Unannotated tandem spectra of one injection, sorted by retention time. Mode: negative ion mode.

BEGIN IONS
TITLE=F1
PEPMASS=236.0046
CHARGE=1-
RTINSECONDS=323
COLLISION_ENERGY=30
142.998 11
61.987 100
END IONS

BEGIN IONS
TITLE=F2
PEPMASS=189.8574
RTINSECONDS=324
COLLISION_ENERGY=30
189.858 13
161.875 50
143.864 100
61.987 15
END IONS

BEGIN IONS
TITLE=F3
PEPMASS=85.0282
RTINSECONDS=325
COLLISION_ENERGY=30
75.548 73
63.349 73
57.033 93
55.018 100
END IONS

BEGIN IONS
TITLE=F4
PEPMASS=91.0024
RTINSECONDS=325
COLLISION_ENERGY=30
87.519 89
70.708 97
64.920 95
55.099 100
END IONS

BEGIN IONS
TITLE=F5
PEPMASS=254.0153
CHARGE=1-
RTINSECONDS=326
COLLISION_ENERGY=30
61.987 100
END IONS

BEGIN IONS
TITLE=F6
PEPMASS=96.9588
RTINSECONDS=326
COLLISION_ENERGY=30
96.959 100
79.956 6
78.958 4
END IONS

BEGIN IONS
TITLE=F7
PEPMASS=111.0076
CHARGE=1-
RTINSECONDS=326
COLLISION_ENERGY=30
111.008 21
83.013 100
66.014 4
55.017 28
53.046 4
END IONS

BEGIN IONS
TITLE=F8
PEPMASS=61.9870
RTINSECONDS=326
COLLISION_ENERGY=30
61.987 100
END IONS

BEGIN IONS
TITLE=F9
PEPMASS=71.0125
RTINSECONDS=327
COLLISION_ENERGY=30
71.013 100
67.125 2
60.275 2
55.456 2
54.115 2
53.002 10
END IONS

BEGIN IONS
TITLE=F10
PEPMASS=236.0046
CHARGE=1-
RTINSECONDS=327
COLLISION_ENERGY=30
142.998 10
61.987 100
END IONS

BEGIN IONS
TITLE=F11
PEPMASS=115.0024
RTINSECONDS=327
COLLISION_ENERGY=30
106.341 8
99.509 9
92.872 7
71.013 100
58.329 7
52.615 7
52.530 7
50.806 7
END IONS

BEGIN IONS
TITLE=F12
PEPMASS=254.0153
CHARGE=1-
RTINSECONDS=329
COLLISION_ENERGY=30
61.987 100
END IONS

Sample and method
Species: Arabidopsis thaliana
Instrument: Thermo Q Exactive HF hybrid Orbitrap
Preparation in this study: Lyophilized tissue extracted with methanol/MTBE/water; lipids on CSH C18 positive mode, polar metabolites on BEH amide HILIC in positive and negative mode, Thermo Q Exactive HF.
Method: HILIC amide, negative mode
Material: plant tissue
Project: Arabidopsis Nit1 knockout metabolomics
Repository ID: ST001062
